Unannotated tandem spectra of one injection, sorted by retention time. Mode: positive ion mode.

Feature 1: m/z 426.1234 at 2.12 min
[138.0053, 38]; [155.0598, 15]; [156.0197, 44]; [184.0472, 57]; [196.9819, 18]; [206.0207, 17]; [209.0758, 24]; [209.9553, 25]; [226.0368, 17]; [227.0491, 18]; [229.0174, 20]; [238.0766, 20]; [252.1318, 17]; [256.0789, 19]; [259.0401, 100]; [261.0651, 20]; [266.0067, 17]; [277.0138, 19]; [284.0280, 52]; [303.0171, 21]; [309.0499, 24]; [320.0554, 66]; [321.0414, 18]; [338.0771, 34]; [340.0705, 18]; [354.1120, 17]; [355.0592, 36]; [357.1724, 21]; [363.0984, 17]; [363.8777, 22]; [365.0946, 16]; [400.8624, 28]; [405.1750, 25]; [407.0914, 42]; [409.0941, 41]; [410.0853, 41]

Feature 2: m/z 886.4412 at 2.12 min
[170.1414, 24]; [206.0848, 18]; [233.1453, 17]; [256.1692, 42]; [259.1501, 48]; [277.1635, 52]; [279.1646, 25]; [284.1677, 21]; [285.1571, 16]; [299.1348, 35]; [353.1856, 40]; [354.1824, 29]; [363.1849, 17]; [367.8892, 17]; [381.1682, 26]; [382.1837, 55]; [391.0071, 29]; [410.1687, 18]; [419.2330, 35]; [423.1672, 16]; [447.2126, 24]; [448.2357, 37]; [454.0410, 16]; [464.0930, 16]; [468.2210, 56]; [470.6804, 19]; [473.2982, 18]; [496.2151, 16]; [499.0981, 17]; [521.5651, 16]; [543.0065, 16]; [582.2889, 82]; [610.2844, 100]; [611.2926, 97]; [613.3118, 17]; [886.4341, 41]

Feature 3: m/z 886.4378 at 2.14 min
[157.0984, 23]; [169.1487, 21]; [185.0957, 43]; [259.1517, 59]; [274.0300, 31]; [277.1572, 66]; [279.1743, 30]; [283.0298, 29]; [284.1607, 84]; [285.1571, 24]; [301.1226, 22]; [338.9899, 23]; [353.1903, 29]; [381.1889, 39]; [382.3706, 23]; [414.1648, 33]; [418.1135, 47]; [419.2233, 36]; [447.2208, 91]; [449.1373, 23]; [464.6975, 26]; [468.2042, 61]; [493.9883, 22]; [513.0690, 26]; [524.2528, 22]; [525.2578, 22]; [540.1286, 24]; [557.8118, 23]; [562.0201, 27]; [582.3018, 80]; [590.5729, 26]; [592.2781, 31]; [610.2937, 100]; [611.2888, 43]; [644.0334, 23]; [886.4389, 45]

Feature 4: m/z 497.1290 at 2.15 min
[156.0177, 12]; [165.0583, 9]; [181.0475, 25]; [183.0576, 23]; [184.0483, 12]; [209.0743, 9]; [209.9922, 9]; [226.0655, 11]; [227.0495, 17]; [228.0818, 17]; [259.0340, 22]; [266.0275, 8]; [309.0563, 13]; [320.0568, 27]; [337.0831, 11]; [338.0645, 100]; [339.0531, 9]; [340.0665, 11]; [363.0971, 14]; [365.0790, 14]; [377.0914, 9]; [380.1273, 41]; [381.1163, 17]; [390.1127, 16]; [408.1126, 79]; [409.1247, 24]; [410.1213, 15]; [411.8746, 9]; [434.0645, 11]; [436.1071, 11]; [451.0094, 9]; [452.1085, 20]; [460.1055, 11]; [474.6995, 12]; [475.2135, 10]; [478.1183, 27]

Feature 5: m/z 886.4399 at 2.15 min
[169.1403, 20]; [197.1341, 22]; [231.1543, 36]; [251.1051, 38]; [260.1360, 20]; [277.1506, 56]; [278.1627, 31]; [284.1599, 26]; [299.1413, 48]; [327.1274, 27]; [345.0848, 20]; [348.1466, 27]; [353.1818, 24]; [373.0053, 22]; [382.1895, 27]; [415.1888, 22]; [418.1077, 41]; [419.2498, 23]; [428.1252, 21]; [447.2156, 25]; [448.2516, 24]; [462.0081, 21]; [463.0911, 21]; [468.2155, 45]; [469.2078, 21]; [492.1057, 22]; [496.1837, 24]; [566.2594, 21]; [582.2939, 59]; [610.2827, 74]; [611.2944, 100]; [612.3649, 21]; [622.0251, 22]; [669.6278, 21]; [868.4373, 28]; [886.4411, 44]

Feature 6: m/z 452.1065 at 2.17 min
[126.9459, 16]; [166.0342, 20]; [181.0533, 15]; [184.0464, 34]; [192.0745, 17]; [193.9786, 21]; [206.0169, 18]; [218.0395, 17]; [219.0572, 17]; [227.0538, 23]; [233.0033, 23]; [243.0892, 18]; [251.8936, 16]; [259.0364, 47]; [260.0418, 16]; [266.0067, 15]; [287.1304, 20]; [294.1614, 15]; [302.0525, 37]; [303.0282, 15]; [320.0593, 29]; [321.9454, 19]; [330.1173, 18]; [337.0796, 32]; [338.0647, 100]; [339.0787, 22]; [340.0587, 22]; [342.8976, 17]; [380.1367, 37]; [392.1424, 16]; [400.1353, 25]; [408.4277, 19]; [412.0946, 21]; [418.1178, 16]; [433.1254, 16]; [445.1340, 16]

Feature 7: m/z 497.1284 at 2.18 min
[166.0365, 29]; [168.0526, 8]; [181.0477, 17]; [183.0619, 9]; [184.0471, 29]; [206.0665, 8]; [228.0827, 9]; [259.0374, 18]; [260.0399, 12]; [284.0102, 9]; [298.0897, 17]; [320.0532, 22]; [321.0544, 9]; [337.0751, 14]; [338.0667, 100]; [339.0672, 32]; [340.0801, 9]; [347.0295, 10]; [363.0933, 12]; [365.0706, 14]; [366.0914, 8]; [374.3978, 9]; [378.1010, 8]; [380.1259, 36]; [381.1251, 24]; [391.1024, 10]; [408.1167, 44]; [409.1132, 9]; [432.0689, 27]; [435.0848, 9]; [436.1082, 9]; [452.1090, 16]; [453.0998, 10]; [474.6949, 12]; [478.1152, 24]; [484.7002, 14]

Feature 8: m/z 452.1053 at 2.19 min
[134.0520, 27]; [138.0120, 31]; [156.0137, 20]; [166.0383, 25]; [183.0658, 52]; [184.0504, 29]; [185.0549, 22]; [206.0116, 24]; [218.0395, 22]; [227.0442, 22]; [257.0694, 22]; [259.0435, 34]; [264.0765, 25]; [268.1214, 25]; [285.0172, 33]; [296.1545, 23]; [302.0289, 32]; [310.1490, 25]; [320.0508, 94]; [338.0605, 100]; [363.0999, 41]; [364.0844, 25]; [365.1799, 24]; [366.0819, 22]; [372.0948, 36]; [377.9336, 24]; [392.1298, 27]; [401.0794, 22]; [404.0979, 24]; [405.0851, 24]; [408.1151, 44]; [421.0848, 27]; [432.0780, 23]; [434.1475, 22]; [435.0498, 26]; [450.2425, 27]

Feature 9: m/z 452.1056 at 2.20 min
[181.0474, 52]; [183.0608, 29]; [184.0439, 84]; [185.0462, 57]; [209.0880, 28]; [225.9889, 35]; [226.0655, 32]; [234.0806, 63]; [235.0632, 30]; [246.0399, 36]; [262.0707, 31]; [266.0025, 28]; [267.9962, 26]; [277.0668, 31]; [305.0665, 35]; [306.0762, 30]; [317.6593, 35]; [320.0471, 33]; [331.2301, 30]; [338.0634, 100]; [356.1010, 27]; [362.1530, 28]; [363.0983, 48]; [380.1178, 45]; [381.0780, 34]; [394.1647, 29]; [399.1031, 29]; [408.1252, 60]; [409.1237, 28]; [416.0638, 42]; [424.1512, 30]; [432.0780, 33]; [433.0723, 36]; [436.1588, 40]; [449.2102, 30]; [450.2436, 32]

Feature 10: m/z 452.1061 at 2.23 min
[163.0743, 13]; [166.0312, 11]; [174.0464, 11]; [178.0298, 12]; [183.0589, 24]; [184.0475, 28]; [186.0499, 11]; [206.0116, 13]; [209.0695, 17]; [227.0503, 13]; [229.0657, 12]; [231.9399, 12]; [233.0253, 12]; [236.0841, 20]; [241.0462, 14]; [242.1163, 12]; [259.0426, 50]; [278.0226, 12]; [284.0280, 18]; [295.0257, 15]; [302.0489, 26]; [320.0549, 46]; [322.0568, 13]; [329.0642, 12]; [338.0647, 100]; [339.0705, 22]; [340.0470, 24]; [363.0952, 22]; [380.1261, 27]; [390.9063, 13]; [391.1080, 15]; [408.1155, 16]; [409.1278, 12]; [419.0989, 12]; [432.0648, 16]; [434.0413, 12]

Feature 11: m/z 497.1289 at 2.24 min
[156.0172, 11]; [166.0382, 7]; [181.0464, 7]; [183.0592, 10]; [184.0473, 16]; [209.0764, 7]; [228.0833, 9]; [239.0472, 6]; [259.0428, 23]; [281.0647, 7]; [298.0904, 21]; [299.0897, 5]; [302.0508, 5]; [303.0310, 7]; [320.0524, 16]; [337.0781, 12]; [338.0659, 100]; [339.0701, 15]; [340.0639, 11]; [363.0928, 13]; [365.0769, 12]; [380.1234, 35]; [381.1183, 11]; [391.0828, 6]; [408.1181, 51]; [409.1289, 15]; [410.1095, 7]; [425.0707, 6]; [435.0739, 11]; [452.1067, 20]; [453.1127, 5]; [454.0953, 7]; [478.1202, 32]; [479.1240, 11]; [480.1184, 13]; [483.6952, 9]

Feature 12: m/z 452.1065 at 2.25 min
[138.0069, 18]; [156.0189, 18]; [166.0372, 16]; [174.0464, 23]; [181.0491, 20]; [184.0465, 47]; [205.0429, 18]; [206.0116, 16]; [227.0558, 24]; [228.0731, 31]; [233.0458, 23]; [237.0940, 17]; [246.0199, 24]; [249.1191, 18]; [259.0396, 100]; [260.0445, 42]; [261.0372, 18]; [285.0280, 17]; [294.0849, 17]; [301.1779, 18]; [320.0563, 63]; [333.0307, 16]; [337.1201, 17]; [338.0636, 90]; [340.0741, 33]; [350.0403, 18]; [352.9923, 16]; [364.0703, 20]; [366.0776, 18]; [379.2484, 16]; [381.1215, 38]; [408.1228, 60]; [409.0077, 20]; [409.1119, 23]; [434.6657, 16]; [450.2449, 42]

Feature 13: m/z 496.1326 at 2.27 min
[156.0153, 15]; [166.0325, 13]; [167.0405, 6]; [181.0503, 11]; [183.0608, 14]; [184.0443, 28]; [185.0549, 8]; [186.0560, 7]; [206.0084, 7]; [211.0587, 7]; [227.0442, 8]; [239.0506, 16]; [259.0421, 18]; [271.0939, 7]; [281.0724, 7]; [298.0895, 26]; [299.0879, 11]; [302.0456, 11]; [320.0584, 9]; [338.0637, 100]; [339.0686, 18]; [340.0565, 8]; [347.0683, 7]; [363.0925, 7]; [365.0746, 20]; [380.1246, 21]; [381.1223, 7]; [408.1131, 24]; [409.1051, 8]; [435.0734, 16]; [452.1069, 8]; [460.0946, 11]; [478.1217, 60]; [479.1245, 35]; [480.1273, 17]; [483.6959, 13]

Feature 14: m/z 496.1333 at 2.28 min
[138.0066, 6]; [166.0376, 13]; [181.0506, 5]; [184.0451, 13]; [209.0820, 4]; [227.0508, 11]; [233.0257, 5]; [239.0513, 7]; [259.0417, 10]; [281.0623, 9]; [298.0920, 20]; [302.0444, 8]; [310.0592, 5]; [320.0556, 19]; [321.0546, 5]; [324.1063, 4]; [337.0699, 6]; [338.0641, 98]; [339.0680, 15]; [340.0564, 13]; [365.0741, 10]; [367.0845, 6]; [376.1039, 5]; [380.1187, 15]; [408.1158, 14]; [435.0853, 9]; [436.0834, 9]; [451.1109, 6]; [453.0811, 5]; [460.0971, 5]; [475.0851, 15]; [476.0908, 10]; [478.1203, 100]; [479.1301, 18]; [480.1221, 14]; [483.7021, 7]

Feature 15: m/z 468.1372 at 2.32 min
[138.0055, 15]; [166.0328, 14]; [181.0493, 40]; [183.0603, 16]; [184.0494, 23]; [185.0530, 12]; [200.0896, 12]; [227.0515, 88]; [228.0597, 11]; [229.0482, 10]; [242.1008, 21]; [243.0872, 11]; [259.0346, 46]; [284.0145, 15]; [298.0947, 18]; [309.0523, 12]; [320.0603, 26]; [337.0726, 19]; [338.0647, 56]; [339.0701, 10]; [355.0610, 45]; [356.0625, 18]; [363.0980, 35]; [364.1081, 15]; [380.1261, 28]; [382.1158, 12]; [397.1017, 23]; [409.0999, 100]; [410.1049, 26]; [422.1297, 65]; [423.1284, 16]; [426.1298, 57]; [427.1206, 16]; [428.1289, 13]; [466.0313, 10]; [468.1378, 27]

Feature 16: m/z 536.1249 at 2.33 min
[345.0510, 8]; [376.0859, 5]; [404.0865, 7]; [474.0876, 100]; [475.0916, 21]; [476.0877, 11]; [478.1266, 5]; [492.1030, 4]; [533.1298, 6]

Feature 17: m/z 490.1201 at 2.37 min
[261.0192, 4]; [290.0951, 4]; [375.0975, 31]; [376.0913, 11]; [386.0691, 5]; [404.0766, 7]; [405.0676, 5]; [418.0962, 12]; [419.0817, 100]; [420.0851, 17]; [421.0881, 8]; [447.0862, 7]; [448.0770, 5]; [448.4486, 4]; [452.1057, 4]; [458.0977, 4]; [460.0769, 5]; [490.1181, 83]

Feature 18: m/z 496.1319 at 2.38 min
[156.0299, 12]; [166.0395, 27]; [168.0526, 10]; [181.0495, 31]; [183.0629, 17]; [184.0479, 19]; [197.0804, 12]; [209.0787, 13]; [227.0534, 58]; [239.0524, 14]; [241.0687, 11]; [259.0452, 30]; [271.0882, 27]; [272.0818, 9]; [281.0583, 13]; [298.0840, 10]; [320.0551, 18]; [321.0563, 16]; [338.0602, 100]; [339.0668, 19]; [340.0689, 17]; [355.0577, 14]; [363.0910, 15]; [365.0872, 18]; [380.1168, 14]; [383.0850, 12]; [391.0576, 8]; [408.1064, 19]; [409.1016, 17]; [426.1129, 9]; [434.6524, 9]; [451.1172, 21]; [452.1165, 10]; [478.1194, 36]; [483.7006, 15]; [484.6908, 10]

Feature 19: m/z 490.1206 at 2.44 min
[290.0996, 9]; [375.0950, 35]; [376.0939, 7]; [377.0869, 5]; [419.0809, 100]; [420.0867, 21]; [421.0870, 10]; [460.0771, 9]; [490.1205, 80]

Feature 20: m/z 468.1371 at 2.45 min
[138.0057, 14]; [181.0456, 42]; [184.0473, 24]; [185.0515, 11]; [225.0713, 10]; [227.0522, 100]; [242.1005, 15]; [243.0853, 16]; [254.0327, 10]; [259.0400, 25]; [260.0364, 17]; [266.0067, 10]; [284.0188, 12]; [302.0376, 12]; [309.0511, 33]; [320.0515, 33]; [337.0748, 11]; [338.0672, 75]; [339.0658, 11]; [340.0538, 12]; [355.0585, 45]; [356.0639, 13]; [363.0945, 35]; [366.0087, 11]; [380.1249, 45]; [409.1005, 70]; [410.1040, 32]; [411.1000, 19]; [422.1300, 31]; [423.1420, 32]; [426.1308, 63]; [427.1295, 14]; [428.1291, 9]; [436.0406, 9]; [450.1308, 9]; [468.1413, 18]

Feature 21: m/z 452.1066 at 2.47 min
[156.0179, 25]; [164.0607, 10]; [165.9685, 13]; [166.0347, 34]; [181.0459, 25]; [184.0471, 51]; [206.0139, 25]; [209.0465, 9]; [227.0516, 23]; [233.0263, 10]; [237.0155, 9]; [255.1108, 11]; [259.0425, 70]; [260.0477, 16]; [261.0415, 20]; [263.0933, 9]; [274.1355, 8]; [276.0598, 10]; [284.0280, 11]; [292.0275, 11]; [302.0488, 38]; [304.0308, 13]; [309.0499, 16]; [320.0552, 41]; [321.0608, 14]; [337.0772, 39]; [338.0681, 100]; [339.0707, 29]; [363.0978, 20]; [365.0781, 27]; [380.1261, 30]; [381.1043, 10]; [408.1084, 16]; [439.7038, 11]; [450.0917, 12]; [450.2914, 9]

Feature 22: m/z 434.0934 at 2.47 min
[166.0342, 3]; [184.0417, 4]; [184.9855, 2]; [209.0142, 3]; [210.0476, 3]; [212.1500, 2]; [220.0206, 2]; [220.9766, 2]; [239.0513, 2]; [248.1441, 3]; [259.9287, 2]; [268.1631, 2]; [281.0543, 4]; [282.0333, 3]; [283.9313, 2]; [294.0849, 2]; [302.0525, 2]; [306.0965, 7]; [311.1939, 2]; [316.9666, 2]; [319.1038, 2]; [328.9717, 2]; [340.1998, 3]; [345.1440, 3]; [384.3051, 2]; [391.0751, 3]; [397.1062, 2]; [402.0675, 3]; [403.0768, 5]; [404.0643, 2]; [412.2758, 5]; [413.0398, 2]; [413.2945, 3]; [431.3231, 6]; [432.3209, 3]; [434.0920, 100]

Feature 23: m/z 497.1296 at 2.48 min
[138.0091, 20]; [156.0161, 11]; [166.0376, 27]; [181.0475, 35]; [183.0609, 16]; [184.0470, 36]; [209.0446, 12]; [226.0679, 11]; [227.0504, 89]; [239.0542, 19]; [259.0418, 17]; [271.0871, 96]; [272.0790, 22]; [273.0850, 11]; [281.0637, 9]; [297.1066, 9]; [298.0901, 20]; [302.0414, 18]; [320.0570, 36]; [337.0689, 13]; [338.0658, 100]; [339.0630, 14]; [340.0658, 13]; [363.0894, 11]; [365.0711, 10]; [408.0785, 43]; [409.0977, 9]; [426.0966, 9]; [451.1218, 80]; [452.1223, 21]; [453.1127, 11]; [478.1216, 78]; [479.1233, 19]; [480.1228, 15]; [483.6971, 40]; [497.1299, 48]

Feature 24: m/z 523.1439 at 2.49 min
[138.0069, 6]; [166.0359, 9]; [181.0456, 13]; [183.0614, 9]; [184.0478, 10]; [227.0513, 7]; [238.0670, 5]; [259.0408, 11]; [280.0814, 7]; [281.0582, 9]; [297.1097, 6]; [298.0883, 11]; [302.0407, 9]; [320.0553, 16]; [337.0790, 7]; [338.0657, 61]; [339.0697, 10]; [340.0648, 5]; [363.0923, 6]; [365.0745, 9]; [418.0636, 7]; [448.0724, 7]; [449.0759, 5]; [450.0773, 7]; [452.1066, 6]; [460.1128, 34]; [461.1136, 13]; [462.1140, 6]; [477.1385, 10]; [478.1227, 100]; [479.1235, 38]; [480.1176, 12]; [505.1394, 7]; [506.1369, 5]; [520.1086, 12]; [521.1071, 10]

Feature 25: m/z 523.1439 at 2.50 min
[156.0155, 7]; [166.0370, 8]; [181.0486, 9]; [183.0626, 10]; [184.0463, 8]; [186.0593, 4]; [227.0508, 4]; [234.0425, 8]; [239.0494, 5]; [259.0397, 19]; [260.0439, 5]; [278.0665, 5]; [280.0804, 10]; [281.0627, 6]; [297.1044, 4]; [298.0895, 13]; [302.0437, 4]; [320.0551, 19]; [321.0511, 4]; [337.0821, 9]; [338.0655, 62]; [339.0672, 14]; [365.0728, 7]; [378.1090, 5]; [380.0922, 5]; [406.0982, 6]; [434.0882, 4]; [435.0904, 8]; [459.1332, 5]; [460.1112, 37]; [461.1117, 14]; [462.1093, 5]; [477.1418, 9]; [478.1245, 100]; [479.1220, 26]; [480.1187, 15]

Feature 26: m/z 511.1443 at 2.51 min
[166.0360, 7]; [181.0489, 8]; [184.0469, 11]; [227.0504, 7]; [259.0363, 13]; [286.0897, 28]; [287.0813, 10]; [320.0542, 13]; [338.0648, 46]; [339.0670, 8]; [340.0494, 4]; [395.0857, 17]; [423.0813, 16]; [452.1019, 5]; [466.1215, 100]; [467.1243, 17]; [468.1192, 16]; [478.1204, 7]

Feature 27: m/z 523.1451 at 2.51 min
[156.0171, 6]; [181.0471, 9]; [183.0628, 6]; [184.0475, 10]; [227.0516, 4]; [259.0414, 10]; [280.0807, 8]; [281.0563, 5]; [298.0887, 9]; [302.0479, 4]; [320.0551, 8]; [324.1044, 5]; [337.0831, 7]; [338.0635, 45]; [339.0661, 8]; [340.0660, 4]; [460.1106, 49]; [461.1143, 10]; [462.1124, 7]; [477.1391, 8]; [478.1234, 100]; [479.1255, 23]; [480.1187, 10]; [506.1186, 4]

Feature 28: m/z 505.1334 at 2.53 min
[166.0387, 2]; [306.0874, 6]; [308.0791, 2]; [338.0516, 3]; [377.0291, 2]; [391.0874, 7]; [401.0283, 2]; [402.0626, 5]; [403.0556, 3]; [404.0627, 2]; [406.0993, 2]; [408.0939, 2]; [411.0600, 2]; [434.1110, 3]; [435.0789, 37]; [436.0811, 7]; [437.0745, 3]; [438.1125, 2]; [440.1170, 2]; [444.0888, 2]; [445.0398, 2]; [453.1178, 2]; [459.0864, 3]; [460.1101, 15]; [461.1075, 4]; [462.0882, 13]; [463.0934, 6]; [473.1007, 5]; [474.1013, 2]; [475.1050, 2]; [476.0894, 2]; [478.1100, 2]; [489.0549, 2]; [492.1856, 2]; [502.1146, 3]; [505.1306, 100]

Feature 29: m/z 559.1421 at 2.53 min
[359.0529, 3]; [371.0623, 4]; [387.0612, 4]; [402.1029, 71]; [403.1063, 13]; [404.1029, 7]; [428.0845, 9]; [430.0828, 3]; [468.0657, 4]; [472.1091, 3]; [473.1022, 3]; [483.1344, 3]; [495.0885, 12]; [496.0931, 5]; [499.1224, 4]; [527.1150, 62]; [528.1164, 14]; [529.1143, 9]; [559.1403, 100]

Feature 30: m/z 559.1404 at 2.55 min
[371.0626, 4]; [402.1044, 63]; [403.1042, 13]; [404.1050, 5]; [428.0823, 7]; [468.0670, 5]; [473.1085, 5]; [478.1230, 3]; [495.0900, 25]; [496.0932, 6]; [499.1205, 4]; [527.1163, 64]; [528.1198, 15]; [529.1182, 8]; [559.1412, 100]

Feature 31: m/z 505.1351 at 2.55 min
[227.0555, 4]; [259.0952, 4]; [391.0881, 29]; [392.0824, 5]; [430.1072, 4]; [435.0770, 100]; [436.0831, 17]; [444.0461, 5]; [460.1138, 12]; [473.1050, 6]; [490.0537, 5]; [505.1320, 60]

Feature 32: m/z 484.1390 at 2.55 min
[138.0076, 13]; [156.0191, 11]; [166.0367, 18]; [181.0452, 31]; [183.0613, 6]; [184.0482, 20]; [209.0482, 12]; [226.0680, 14]; [227.0529, 62]; [233.0234, 5]; [241.0642, 21]; [258.0960, 39]; [259.0685, 25]; [260.0742, 10]; [284.1156, 6]; [303.0392, 6]; [320.0544, 23]; [321.0598, 6]; [338.0652, 9]; [363.0764, 12]; [364.0671, 5]; [381.0680, 12]; [395.0864, 31]; [396.0847, 12]; [406.0977, 42]; [407.1028, 13]; [408.1035, 7]; [409.1000, 8]; [413.0972, 9]; [438.1283, 100]; [439.1302, 15]; [440.1271, 19]; [452.1085, 26]; [453.1117, 7]; [454.1036, 7]; [484.1342, 21]

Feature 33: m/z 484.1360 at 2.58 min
[138.0058, 10]; [156.0150, 5]; [166.0387, 12]; [170.0320, 5]; [181.0479, 26]; [182.0476, 5]; [183.0658, 6]; [184.0482, 25]; [209.0468, 10]; [226.0703, 11]; [227.0516, 100]; [228.0543, 15]; [229.0509, 5]; [241.0689, 18]; [258.0945, 60]; [259.0685, 25]; [260.0762, 5]; [302.0489, 8]; [320.0561, 23]; [338.0622, 11]; [363.0784, 13]; [364.0878, 6]; [380.1160, 5]; [381.0713, 11]; [395.0841, 20]; [406.1008, 36]; [407.1064, 15]; [409.0986, 8]; [413.0928, 19]; [438.1262, 55]; [439.1286, 21]; [440.1266, 11]; [452.1047, 46]; [453.1080, 13]; [454.1036, 5]; [484.1313, 29]

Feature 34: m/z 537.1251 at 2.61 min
[181.0475, 5]; [184.0490, 5]; [259.0403, 6]; [280.0771, 14]; [290.0631, 5]; [297.1046, 4]; [308.0726, 10]; [320.0540, 12]; [321.0515, 5]; [337.0809, 10]; [338.0684, 14]; [445.0748, 16]; [459.1236, 5]; [460.1136, 57]; [461.1163, 19]; [462.1093, 8]; [473.1094, 100]; [474.1091, 21]; [475.1054, 10]; [477.1375, 18]; [478.1350, 6]; [505.1328, 5]

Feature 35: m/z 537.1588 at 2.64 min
[166.0369, 5]; [181.0488, 7]; [183.0625, 6]; [184.0472, 6]; [238.0681, 5]; [259.0406, 9]; [278.0636, 5]; [280.0792, 22]; [297.1049, 6]; [302.0443, 4]; [320.0538, 17]; [323.1180, 6]; [337.0817, 14]; [338.0672, 21]; [339.0687, 5]; [380.0871, 6]; [434.0954, 8]; [459.1269, 8]; [460.1134, 100]; [461.1152, 30]; [462.1093, 11]; [477.1390, 23]; [478.1374, 6]; [505.1348, 6]

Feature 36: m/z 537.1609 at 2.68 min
[181.0465, 9]; [183.0607, 4]; [184.0479, 11]; [238.0680, 5]; [259.0449, 7]; [278.0680, 8]; [280.0804, 23]; [281.0685, 4]; [297.1070, 11]; [320.0536, 18]; [321.0576, 5]; [323.1186, 8]; [337.0796, 12]; [338.0683, 24]; [380.0854, 10]; [434.0987, 4]; [443.0829, 6]; [459.1290, 6]; [460.1118, 100]; [461.1136, 26]; [462.1115, 10]; [477.1374, 26]; [478.1359, 9]

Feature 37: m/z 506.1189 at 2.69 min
[391.0880, 20]; [403.0510, 5]; [435.0775, 100]; [436.0795, 19]; [437.0747, 8]; [490.0527, 7]; [491.0539, 4]; [504.1358, 20]; [506.1144, 74]

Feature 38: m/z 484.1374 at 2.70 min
[138.0060, 11]; [156.0176, 8]; [166.0369, 8]; [181.0464, 26]; [184.0475, 21]; [209.0491, 7]; [226.0680, 11]; [227.0528, 100]; [228.0542, 12]; [241.0677, 17]; [258.0952, 53]; [259.0722, 36]; [260.0754, 8]; [284.1069, 5]; [302.0476, 8]; [320.0569, 26]; [321.0614, 8]; [338.0652, 17]; [363.0900, 19]; [380.1244, 6]; [381.0681, 13]; [395.0852, 19]; [396.0910, 6]; [406.1021, 42]; [407.1048, 7]; [409.1002, 11]; [413.0971, 15]; [414.0974, 5]; [423.1187, 9]; [438.1297, 63]; [439.1310, 15]; [440.1401, 9]; [452.1065, 52]; [453.1078, 15]; [454.1110, 7]; [484.1354, 28]

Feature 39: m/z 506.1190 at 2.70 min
[391.0905, 18]; [392.0899, 4]; [405.0493, 4]; [417.0157, 5]; [435.0782, 100]; [436.0793, 21]; [437.0771, 9]; [490.0562, 9]; [504.1322, 16]; [506.1152, 79]

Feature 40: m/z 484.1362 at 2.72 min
[156.0167, 17]; [166.0397, 26]; [181.0478, 50]; [184.0490, 21]; [209.0424, 14]; [227.0518, 100]; [228.0550, 22]; [229.0467, 36]; [230.0548, 16]; [238.0706, 13]; [241.0609, 25]; [258.0939, 28]; [259.0677, 47]; [260.0896, 13]; [261.0347, 23]; [292.1702, 24]; [302.0518, 21]; [320.0549, 25]; [321.0562, 13]; [322.0506, 36]; [323.0584, 17]; [338.0605, 15]; [365.0582, 48]; [381.0629, 19]; [395.0833, 22]; [406.0970, 18]; [407.1079, 16]; [411.0562, 13]; [413.1084, 15]; [434.1149, 19]; [435.1085, 38]; [436.1139, 23]; [438.1219, 29]; [439.1295, 20]; [452.1000, 33]; [481.1263, 16]

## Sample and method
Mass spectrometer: microQTOF
Method: microQTOF
Run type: standard
Project: Freshwater Cyanobacteria Standards University of Hawaii at Manoa
